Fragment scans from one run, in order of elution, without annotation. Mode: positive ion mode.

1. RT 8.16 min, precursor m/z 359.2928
121.103/31.0
123.116/18.4
134.102/17.2
149.131/29.5
159.119/17.6
163.110/19.2
195.135/34.9
277.213/16.1
322.282/13.8
359.289/100.0

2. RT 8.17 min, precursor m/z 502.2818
104.108/21.0
125.000/24.8
415.252/22.1
433.260/62.1
451.269/100.0
452.271/36.2
479.267/33.1
480.285/21.4
500.309/21.0
500.387/20.3

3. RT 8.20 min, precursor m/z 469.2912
85.104/10.8
97.101/7.5
98.983/26.2
155.010/100.0
173.019/43.1
229.044/57.8
297.271/14.5
395.254/23.5
466.320/8.0
469.288/50.6

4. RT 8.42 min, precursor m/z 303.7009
88.043/9.3
190.961/8.2
233.151/7.8
260.168/17.9
270.143/11.5
281.189/13.3
285.228/7.8
289.701/8.2
292.192/100.0
292.694/30.6

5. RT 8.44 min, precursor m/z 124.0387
99.947/3.9
124.038/100.0

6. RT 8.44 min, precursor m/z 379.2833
97.098/9.3
111.050/11.6
123.042/93.1
124.047/16.5
221.156/12.2
335.105/10.4
361.270/100.0
362.275/17.7
377.266/21.2
379.280/64.4

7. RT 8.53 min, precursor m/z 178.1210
119.050/30.0
135.116/11.0
136.087/10.6
154.941/4.8
178.121/100.0

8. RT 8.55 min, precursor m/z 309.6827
97.990/31.3
109.098/26.1
121.101/24.8
240.163/96.0
249.163/19.9
266.153/100.0
278.162/24.8
292.257/49.7
299.197/95.1
299.699/53.1

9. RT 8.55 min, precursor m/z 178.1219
76.933/7.4
119.051/7.7
130.995/5.5
178.121/100.0

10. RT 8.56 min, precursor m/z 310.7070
231.156/42.4
240.162/46.1
249.169/27.4
257.146/22.4
264.273/22.1
266.154/29.3
278.161/25.5
292.263/100.0
299.200/69.8
308.207/38.9

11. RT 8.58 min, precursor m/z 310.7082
121.106/20.4
149.132/24.1
240.164/67.6
249.170/23.1
287.695/31.4
292.260/44.8
296.697/17.7
299.199/65.9
299.700/100.0
308.203/40.5

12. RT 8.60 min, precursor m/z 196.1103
85.065/9.5
95.051/8.4
97.866/8.7
112.995/9.9
149.010/26.6
150.010/9.5
159.008/12.2
159.112/8.7
167.020/12.5
196.109/100.0

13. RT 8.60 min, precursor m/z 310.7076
135.113/24.1
240.162/35.1
249.181/28.5
266.152/33.3
292.263/58.1
297.693/22.3
299.202/100.0
299.702/61.9
300.196/44.7
308.201/37.8

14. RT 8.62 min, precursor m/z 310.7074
231.155/15.5
240.166/55.3
249.166/29.8
272.869/14.1
278.160/19.7
292.264/32.0
299.202/100.0
299.703/37.6
300.203/16.0
308.707/22.2

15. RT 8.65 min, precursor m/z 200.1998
114.968/6.5
116.106/5.6
146.939/8.7
155.973/4.5
158.025/9.3
171.150/3.9
182.186/5.9
185.136/3.9
200.199/100.0

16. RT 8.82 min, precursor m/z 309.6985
230.148/32.2
239.155/29.2
248.160/33.0
286.685/14.6
297.995/12.4
298.190/100.0
298.693/96.2
299.199/15.1
300.196/12.2
307.201/19.2

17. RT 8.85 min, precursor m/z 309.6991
239.154/16.5
248.158/18.1
266.172/10.6
287.182/13.3
295.688/15.0
298.192/100.0
298.693/20.9
299.203/17.3
307.194/11.3
307.703/13.0

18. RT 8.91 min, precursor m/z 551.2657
109.106/5.1
144.064/4.0
184.077/4.7
421.229/5.2
423.252/4.5
436.218/6.8
523.268/6.7
524.275/5.3
548.300/7.6
551.264/100.0

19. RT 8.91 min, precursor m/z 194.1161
120.082/8.6
133.086/9.0
135.040/34.0
137.137/11.1
168.944/12.3
174.945/6.6
176.123/13.1
178.075/15.2
194.114/100.0

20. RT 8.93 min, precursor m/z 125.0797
84.958/54.6
96.044/24.7
98.017/30.9
115.942/25.8
116.971/36.1
125.082/100.0

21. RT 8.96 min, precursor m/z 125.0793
84.042/42.6
84.959/100.0
94.120/36.2

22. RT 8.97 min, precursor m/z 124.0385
123.057/12.7
123.093/9.8
124.039/100.0
124.084/77.5

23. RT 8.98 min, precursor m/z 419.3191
137.058/61.3
202.123/33.4
295.241/18.1
318.151/15.6
376.194/16.3
391.242/17.2
401.743/14.7
417.299/58.6
417.331/18.1
419.319/100.0

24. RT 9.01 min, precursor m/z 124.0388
115.966/5.5
124.038/100.0

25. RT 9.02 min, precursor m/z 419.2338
117.069/49.4
119.087/40.4
137.061/30.8
145.099/27.6
171.116/46.2
293.168/34.0
314.137/30.8
417.257/37.8
417.294/35.9
419.228/100.0

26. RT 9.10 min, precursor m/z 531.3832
112.018/4.2
153.076/4.8
183.140/4.2
195.000/5.7
305.242/4.6
319.188/5.3
337.206/6.0
393.218/4.1
514.840/5.1
531.385/100.0

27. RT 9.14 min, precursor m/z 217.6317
81.069/10.1
86.975/6.2
109.100/6.0
131.000/42.3
149.011/31.7
167.022/16.5
197.119/100.0
206.123/68.1
207.127/6.0
215.120/7.5

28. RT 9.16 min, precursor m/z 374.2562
95.084/4.3
131.001/4.7
149.011/8.7
197.119/6.6
206.118/4.1
263.234/7.7
319.194/4.8
337.203/41.9
337.274/5.9
374.256/100.0

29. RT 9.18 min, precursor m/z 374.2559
81.071/5.5
130.999/9.0
149.013/8.1
167.021/6.0
197.119/7.1
206.124/9.0
263.235/11.3
319.192/11.1
337.204/40.2
374.256/100.0

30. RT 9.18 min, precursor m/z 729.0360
337.203/8.9
374.257/47.8
374.758/16.7
375.261/5.0
377.264/100.0
378.268/17.9
551.398/29.3
551.897/15.3
552.400/5.1

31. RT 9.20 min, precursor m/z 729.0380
337.201/7.4
374.257/33.2
374.759/15.6
375.258/4.3
377.266/100.0
378.267/15.9
551.396/13.2
551.898/8.9

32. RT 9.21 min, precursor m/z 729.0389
337.203/7.7
374.258/24.9
374.760/11.9
377.265/100.0
378.270/17.4
551.400/11.8
551.896/12.9
552.396/4.6

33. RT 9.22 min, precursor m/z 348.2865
121.099/7.3
266.171/6.9
276.167/8.4
298.198/9.1
303.229/12.0
337.186/9.8
337.212/8.9
341.184/8.4
346.238/8.6
348.283/100.0

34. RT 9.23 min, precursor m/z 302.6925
133.100/19.2
187.110/15.8
215.118/25.8
250.159/42.5
261.886/16.7
288.681/37.1
291.184/100.0
291.684/20.8
300.191/19.6
300.685/34.6

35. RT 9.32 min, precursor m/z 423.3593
163.149/23.2
167.026/21.4
173.131/15.6
189.158/19.4
191.181/28.7
217.194/15.6
229.194/18.7
337.282/18.3
421.235/15.9
423.357/100.0

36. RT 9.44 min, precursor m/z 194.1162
82.947/5.4
135.043/21.2
137.059/8.5
149.012/7.7
152.931/6.9
194.119/100.0

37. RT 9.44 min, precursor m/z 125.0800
83.085/52.8
84.962/100.0

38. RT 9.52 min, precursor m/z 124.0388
100.034/4.5
124.040/100.0

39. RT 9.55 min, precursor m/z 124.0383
83.059/4.9
106.030/7.2
124.037/100.0

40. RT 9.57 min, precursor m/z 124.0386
123.030/6.2
123.061/5.8
123.097/7.6
124.039/100.0
124.086/58.2

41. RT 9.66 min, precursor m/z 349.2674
112.027/19.5
178.077/11.1
219.026/16.1
295.196/18.8
306.180/11.4
331.218/13.8
336.267/11.7
347.253/19.8
347.339/18.1
349.268/100.0

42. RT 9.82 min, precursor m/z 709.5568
353.265/42.0
354.266/9.9
379.280/100.0
380.284/21.9

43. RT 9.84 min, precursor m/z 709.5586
349.269/7.1
350.273/4.1
353.265/36.6
354.269/7.7
379.282/100.0
380.284/20.1

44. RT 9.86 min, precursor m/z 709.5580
349.270/11.3
350.273/8.1
351.285/6.8
353.264/30.5
354.267/6.6
379.280/100.0
380.282/15.9

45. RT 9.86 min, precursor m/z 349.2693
124.110/10.1
129.978/13.1
149.129/9.0
157.126/10.4
221.197/11.6
280.092/9.7
330.258/11.2
339.190/15.3
347.240/11.9
349.264/100.0

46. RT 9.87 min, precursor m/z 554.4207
112.029/6.5
165.089/7.2
244.147/20.3
339.211/14.7
339.244/8.1
357.234/8.5
376.273/100.0
376.778/36.3
439.285/6.7
554.418/6.8

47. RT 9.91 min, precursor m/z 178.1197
119.048/11.0
135.928/3.8
157.070/5.6
178.120/100.0

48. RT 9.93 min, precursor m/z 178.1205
119.053/20.8
127.979/11.5
137.921/9.2
178.122/100.0

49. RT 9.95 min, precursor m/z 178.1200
119.048/20.0
135.120/5.7
136.090/4.1
137.044/5.7
160.075/5.0
161.114/10.0
178.120/100.0

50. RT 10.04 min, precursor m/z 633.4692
159.121/4.7
216.060/15.6
231.104/3.2
265.128/3.5
322.256/3.3
353.218/3.1
364.719/3.3
538.517/4.0
631.455/4.2
633.469/100.0

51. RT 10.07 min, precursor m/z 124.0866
97.078/11.1
115.959/6.9
124.085/100.0

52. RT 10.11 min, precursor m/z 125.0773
83.067/31.3
84.049/12.2
84.053/20.0
84.961/26.1
85.937/12.2
101.947/13.0
102.967/33.1
116.974/20.0
120.986/25.2
125.080/100.0

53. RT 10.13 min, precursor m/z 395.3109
155.080/9.4
179.018/10.3
181.054/10.0
227.105/8.4
250.092/8.4
289.115/9.4
314.248/8.1
337.201/11.6
348.922/10.3
395.309/100.0

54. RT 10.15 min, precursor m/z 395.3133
125.984/5.8
133.106/8.0
231.102/9.4
292.290/6.8
338.174/8.7
367.199/9.4
377.303/7.5
384.083/6.3
386.241/11.1
395.309/100.0

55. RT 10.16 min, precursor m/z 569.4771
111.118/30.1
151.145/29.2
217.193/37.9
235.200/29.5
253.213/98.2
263.234/30.9
271.222/100.0
281.246/71.7
299.256/42.8
569.478/27.7

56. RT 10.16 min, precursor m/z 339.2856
135.114/7.0
157.044/10.1
181.050/11.1
201.056/6.3
218.037/7.0
229.034/6.6
258.870/7.3
298.965/7.9
337.269/10.1
339.286/100.0

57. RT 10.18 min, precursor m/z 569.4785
235.197/25.9
236.203/27.7
253.213/100.0
254.220/33.4
263.234/21.2
271.225/75.2
281.250/58.3
282.280/24.5
299.254/44.6
566.562/20.9

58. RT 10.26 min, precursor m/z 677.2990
147.117/5.2
337.023/35.6
393.083/19.1
469.116/4.2
525.178/15.8
581.242/62.4
582.244/16.6
637.304/100.0
638.307/31.5
639.310/7.3

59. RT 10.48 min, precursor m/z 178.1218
109.069/11.2
119.048/18.1
121.063/7.2
161.105/5.7
162.102/8.9
178.121/100.0

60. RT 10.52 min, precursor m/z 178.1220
119.051/30.8
178.122/100.0

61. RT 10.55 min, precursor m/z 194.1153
135.042/49.4
136.052/13.1
137.076/13.1
151.099/13.1
188.960/10.4
194.118/100.0

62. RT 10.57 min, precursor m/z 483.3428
98.986/9.6
202.149/10.2
204.090/10.6
407.075/9.9
422.099/8.7
424.294/10.2
463.387/11.5
480.557/9.9
481.362/69.2
483.346/100.0

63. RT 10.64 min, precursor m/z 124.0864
97.079/10.5
124.087/100.0

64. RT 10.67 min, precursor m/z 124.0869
123.053/16.6
123.089/9.4
124.038/46.8
124.087/100.0

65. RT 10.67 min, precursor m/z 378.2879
97.104/8.6
112.028/14.0
149.013/8.8
341.227/9.0
341.303/9.6
342.241/8.8
342.310/9.2
359.252/26.0
371.000/8.4
378.288/100.0

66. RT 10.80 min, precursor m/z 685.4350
86.094/7.8
252.268/5.0
327.225/5.3
351.688/4.9
502.816/5.8
572.327/5.2
632.876/5.2
675.421/5.5
678.750/5.3
685.435/100.0

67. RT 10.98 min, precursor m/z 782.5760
116.083/4.1
184.071/100.0
185.076/5.3
405.007/4.1
779.219/4.5
782.569/41.6

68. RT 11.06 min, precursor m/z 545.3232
114.063/5.1
116.071/8.5
165.087/6.7
195.048/5.3
511.413/6.5
542.419/7.9
543.143/7.3
543.293/5.3
543.381/16.2
545.320/100.0

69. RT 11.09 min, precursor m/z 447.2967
81.072/9.5
203.110/7.0
216.137/7.0
230.147/18.0
231.149/19.5
336.039/7.1
389.220/18.7
427.361/7.5
445.273/13.5
447.294/100.0

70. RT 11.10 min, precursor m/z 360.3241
80.949/22.1
83.087/14.4
122.095/18.5
157.108/14.0
192.131/14.0
194.109/17.6
201.166/13.5
338.667/15.3
358.144/14.0
360.320/100.0

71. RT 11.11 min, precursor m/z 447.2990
191.105/10.4
200.104/12.6
215.125/10.4
216.134/11.7
217.136/12.6
230.149/17.3
429.363/17.8
430.276/11.9
445.372/11.5
447.297/100.0

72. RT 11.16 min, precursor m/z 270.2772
83.086/2.9
84.079/5.2
97.103/3.1
107.004/3.4
184.205/2.9
193.992/3.2
230.139/3.2
248.226/3.4
253.275/3.5
270.276/100.0

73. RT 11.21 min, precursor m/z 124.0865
84.061/1.4
107.062/6.9
115.963/3.1
116.969/5.4
124.085/100.0

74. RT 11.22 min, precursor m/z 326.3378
96.052/2.4
113.135/2.5
166.986/2.7
256.262/20.0
257.265/2.6
267.247/2.5
270.098/2.5
286.319/2.8
321.907/2.5
326.337/100.0

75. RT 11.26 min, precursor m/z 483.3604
81.073/4.7
191.181/5.1
313.267/12.3
324.274/14.1
325.279/6.8
441.247/7.1
481.325/5.1
481.375/7.0
481.420/10.6
483.358/100.0

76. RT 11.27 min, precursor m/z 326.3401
83.085/3.0
155.029/3.1
202.867/3.5
256.260/12.4
257.264/4.7
267.260/3.1
284.918/3.0
285.284/4.0
324.329/5.8
326.338/100.0

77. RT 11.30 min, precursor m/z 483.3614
86.097/10.4
172.081/14.5
248.133/9.6
266.282/23.1
271.172/9.4
290.290/12.2
324.269/37.3
380.354/10.7
481.363/15.7
483.356/100.0

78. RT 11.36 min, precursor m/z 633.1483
224.062/5.3
225.039/7.6
301.065/5.2
357.064/10.8
371.096/15.2
372.097/7.5
373.101/14.2
374.097/8.6
631.437/11.1
633.152/100.0

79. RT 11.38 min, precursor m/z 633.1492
224.065/4.6
226.045/4.7
297.078/4.7
299.059/6.3
357.065/7.7
371.100/6.5
372.105/6.0
373.100/16.3
374.095/5.7
633.150/100.0

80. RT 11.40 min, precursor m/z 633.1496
216.138/11.3
223.060/11.1
225.054/5.0
287.003/5.4
355.067/6.7
357.062/6.6
373.097/22.4
447.115/5.6
631.492/5.5
633.149/100.0

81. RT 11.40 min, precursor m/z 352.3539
77.003/45.1
80.950/30.5
88.113/100.0
113.080/30.5
135.119/34.1
156.139/50.0
158.957/25.6
226.219/39.0
332.308/47.5
350.317/37.8

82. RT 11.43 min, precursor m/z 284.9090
167.141/46.0
194.871/40.0
220.868/66.0
228.892/42.0
251.915/52.0
261.898/74.0
263.889/86.0
265.146/60.0
279.904/100.0
283.046/52.0

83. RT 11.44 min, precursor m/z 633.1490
91.056/8.7
303.011/8.4
357.054/16.1
372.098/17.3
448.116/9.7
567.668/9.2
631.199/15.8
631.381/16.8
631.446/21.9
633.152/100.0

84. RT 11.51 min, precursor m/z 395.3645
117.069/15.3
146.080/14.9
147.116/17.3
148.119/14.9
159.115/29.7
161.133/23.7
163.144/17.7
164.093/14.5
176.968/17.7
395.361/100.0

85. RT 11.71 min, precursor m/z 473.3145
158.065/10.5
242.155/9.6
249.064/12.3
256.167/12.7
268.295/9.6
284.808/12.7
361.191/17.3
417.252/22.1
471.360/30.3
473.312/100.0

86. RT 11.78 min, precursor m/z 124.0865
84.056/2.0
124.087/100.0

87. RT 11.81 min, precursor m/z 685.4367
123.121/3.3
181.101/3.6
521.310/3.3
616.544/3.5
642.503/3.4
643.250/3.9
643.292/22.0
644.294/13.2
652.036/4.3
685.430/100.0

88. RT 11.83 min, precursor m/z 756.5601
184.073/15.5
184.887/2.1
185.075/3.4
324.258/1.7
364.293/1.7
426.248/1.7
502.341/6.0
741.553/1.9
753.539/1.7
756.560/100.0

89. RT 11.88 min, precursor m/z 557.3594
158.099/8.8
284.813/10.8
377.174/24.3
391.250/9.5
404.761/9.1
420.227/22.3
428.268/9.5
433.235/16.9
514.789/11.2
557.356/100.0

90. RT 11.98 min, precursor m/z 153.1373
110.067/13.9
113.071/10.7
125.078/12.0
128.961/9.7
137.129/5.6
153.136/100.0

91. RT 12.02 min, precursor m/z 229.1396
109.099/7.3
148.084/11.4
163.962/24.5
182.899/8.2
184.891/18.2
216.122/7.7
223.022/10.5
229.138/100.0

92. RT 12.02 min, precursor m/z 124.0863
82.426/1.7
124.086/100.0

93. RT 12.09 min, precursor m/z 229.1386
120.079/4.9
158.959/7.9
163.964/15.7
184.885/9.0
186.981/9.4
189.117/12.7
201.105/12.4
208.921/18.7
215.135/12.7
229.142/100.0

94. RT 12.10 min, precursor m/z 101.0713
98.002/7.3
101.070/100.0

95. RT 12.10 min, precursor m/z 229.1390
83.087/12.1
84.082/10.7
162.906/9.4
163.967/12.5
184.883/15.2
186.977/10.7
187.055/6.7
208.910/12.5
212.134/9.4
229.138/100.0

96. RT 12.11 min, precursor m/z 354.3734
86.100/8.6
135.001/9.0
183.981/8.3
207.144/10.7
253.036/8.6
284.293/11.4
290.884/17.6
305.309/9.3
351.827/11.0
354.370/100.0

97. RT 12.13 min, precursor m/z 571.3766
171.112/19.7
298.142/10.7
365.172/15.3
433.235/34.7
434.261/18.7
452.265/10.7
566.575/12.3
568.422/15.3
568.563/34.0
571.371/100.0

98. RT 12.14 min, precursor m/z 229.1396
125.068/7.8
147.053/7.8
149.070/7.0
161.016/8.1
181.977/9.3
184.887/14.8
186.980/8.5
229.138/100.0

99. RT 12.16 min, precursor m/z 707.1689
184.073/22.0
228.034/14.8
300.052/13.2
355.066/17.9
356.068/16.6
371.101/11.4
439.208/11.1
447.115/18.7
704.214/11.4
707.174/100.0

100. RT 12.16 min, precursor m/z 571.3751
242.026/7.7
379.190/9.2
429.292/11.8
433.235/24.8
434.243/25.3
435.244/8.9
479.786/8.2
568.573/10.1
569.408/9.2
571.372/100.0

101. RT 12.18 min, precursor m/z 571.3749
138.066/8.5
162.104/8.0
352.318/6.5
381.201/6.2
433.236/17.4
434.244/12.1
501.302/7.1
568.561/13.0
569.581/9.4
571.374/100.0

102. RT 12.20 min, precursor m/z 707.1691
225.039/16.9
245.248/9.8
361.023/10.5
371.096/9.8
404.241/10.9
664.454/13.5
704.811/10.5
705.437/12.0
705.496/10.7
707.165/100.0

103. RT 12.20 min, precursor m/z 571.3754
124.009/15.9
169.093/12.8
282.281/19.9
391.185/15.2
433.237/13.5
434.244/36.5
435.239/15.5
519.206/12.2
568.568/22.6
571.374/100.0

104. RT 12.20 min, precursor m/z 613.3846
133.054/7.6
215.034/7.6
425.392/7.4
434.251/8.8
553.288/7.6
565.754/7.6
572.383/18.0
576.235/10.3
611.450/9.7
613.384/100.0

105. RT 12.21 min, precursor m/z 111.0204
79.002/38.3
88.005/51.9
89.007/30.9
97.011/100.0
98.005/37.0
98.902/35.8
100.017/63.0
101.011/82.7
106.015/40.7
111.020/38.3

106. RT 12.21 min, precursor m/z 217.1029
151.937/17.4
169.952/7.1
192.871/5.4
193.963/8.5
217.104/100.0

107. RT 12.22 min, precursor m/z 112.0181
79.000/6.9
88.004/11.6
89.002/12.3
97.010/100.0
98.010/8.6
100.013/27.3
106.015/14.8
107.011/6.9
109.015/5.1

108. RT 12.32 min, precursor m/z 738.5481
184.070/9.6
320.265/4.6
321.183/4.9
433.234/7.2
457.236/6.6
486.351/5.9
689.525/4.9
724.442/4.5
736.513/9.0
738.544/100.0

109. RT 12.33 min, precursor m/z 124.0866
83.064/1.3
124.087/100.0

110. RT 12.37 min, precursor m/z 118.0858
94.945/4.0
101.049/5.3
118.084/100.0

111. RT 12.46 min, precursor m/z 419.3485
82.946/7.1
153.055/100.0
154.057/19.8
162.112/7.1
181.948/6.4
348.360/7.6
387.924/8.4
389.708/6.9
417.366/8.4
419.348/75.8

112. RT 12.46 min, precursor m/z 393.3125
184.900/10.0
195.114/11.2
210.916/10.8
253.160/19.7
268.182/27.5
325.164/9.7
363.707/10.8
379.313/10.4
391.377/15.6
393.312/100.0

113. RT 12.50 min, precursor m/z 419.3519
80.949/20.7
125.059/8.7
131.000/8.3
139.152/11.7
153.053/83.3
153.082/11.7
282.827/11.7
337.162/10.0
380.686/13.3
419.348/100.0

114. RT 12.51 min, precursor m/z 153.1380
85.042/5.5
111.017/4.9
111.089/6.8
124.089/6.8
153.136/100.0

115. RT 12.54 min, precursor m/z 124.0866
123.056/1.5
123.091/19.4
123.964/2.9
124.039/7.4
124.086/100.0
124.149/2.2

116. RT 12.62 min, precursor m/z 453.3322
186.943/10.3
187.036/14.1
218.167/10.6
238.858/7.0
282.812/6.2
284.810/15.5
293.130/8.5
405.697/5.9
415.284/7.6
453.336/100.0

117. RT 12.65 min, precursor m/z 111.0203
79.000/17.5
88.003/20.5
96.009/11.5
97.010/100.0
98.015/13.7
100.013/35.0
101.013/15.0
106.015/38.9
107.018/18.4
109.019/11.5

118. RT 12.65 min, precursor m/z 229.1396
119.973/6.4
147.959/5.7
149.070/5.7
150.076/5.4
163.968/11.8
165.963/4.4
181.979/4.9
184.890/15.2
200.968/6.7
229.139/100.0

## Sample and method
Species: Mus musculus
Mass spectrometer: maXis
Preparation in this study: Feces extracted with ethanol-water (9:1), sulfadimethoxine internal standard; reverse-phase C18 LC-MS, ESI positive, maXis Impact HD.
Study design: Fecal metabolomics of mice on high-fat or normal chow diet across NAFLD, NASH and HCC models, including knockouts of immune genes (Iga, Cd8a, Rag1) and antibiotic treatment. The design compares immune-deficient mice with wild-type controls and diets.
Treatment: normal chow diet
Strain: C57Bl/6
Antibiotics: none
Time: 6 months
Extract: ethanol-water (9:1)
Method: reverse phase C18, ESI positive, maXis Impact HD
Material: feces
Data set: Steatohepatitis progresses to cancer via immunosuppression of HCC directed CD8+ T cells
